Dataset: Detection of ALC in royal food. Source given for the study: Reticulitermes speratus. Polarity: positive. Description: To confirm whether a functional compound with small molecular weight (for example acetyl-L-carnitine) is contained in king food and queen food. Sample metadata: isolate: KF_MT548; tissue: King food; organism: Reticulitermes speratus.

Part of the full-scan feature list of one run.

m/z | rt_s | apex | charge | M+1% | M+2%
106.050 | 14 | 2.7e5 | - | - | -
235.085 | 14 | 2.7e5 | - | - | -
427.076 | 14 | 2.7e5 | - | - | -
153.007 | 14 | 2.3e5 | - | - | -
111.024 | 14 | 6.1e5 | - | - | -
173.985 | 15 | 1.0e7 | - | - | -
141.959 | 15 | 6.7e6 | - | - | -
184.986 | 15 | 5.7e6 | - | - | -
182.985 | 15 | 2.5e6 | - | - | -
127.980 | 15 | 2.4e6 | - | - | -
191.000 | 15 | 2.3e6 | - | - | -
202.016 | 15 | 2.1e6 | 1 | 12 | -
186.981 | 15 | 1.8e6 | - | - | -
200.001 | 15 | 9.6e5 | - | - | -
192.980 | 15 | 9.1e5 | - | - | -
158.974 | 15 | 7.5e5 | - | - | -
160.006 | 15 | 6.0e5 | - | - | -
144.995 | 15 | 4.9e5 | - | - | -
145.990 | 15 | 4.6e5 | - | - | -
202.001 | 15 | 4.2e5 | - | - | -
140.962 | 15 | 4.0e5 | - | - | -
144.948 | 15 | 2.9e5 | - | - | -
149.015 | 15 | 2.4e5 | - | - | -
154.037 | 15 | 2.0e5 | - | - | -
162.992 | 15 | 3.9e6 | - | - | -
148.061 | 15 | 7.0e5 | - | - | -
205.003 | 15 | 4.9e5 | - | - | -
221.982 | 15 | 3.6e5 | - | - | -
192.993 | 15 | 3.0e5 | - | - | -
200.913 | 15 | 2.4e5 | - | - | -
193.092 | 15 | 2.0e5 | - | - | -
116.986 | 16 | 2.5e7 | - | - | -
181.029 | 16 | 1.6e7 | - | - | -
172.979 | 16 | 1.9e6 | - | - | -
229.032 | 16 | 1.4e6 | - | - | -
457.158 | 16 | 6.8e5 | - | - | -
168.123 | 16 | 2.4e5 | - | - | -
140.996 | 16 | 2.1e5 | - | - | -
151.016 | 16 | 1.7e5 | - | - | -
163.977 | 17 | 7.7e6 | - | - | -
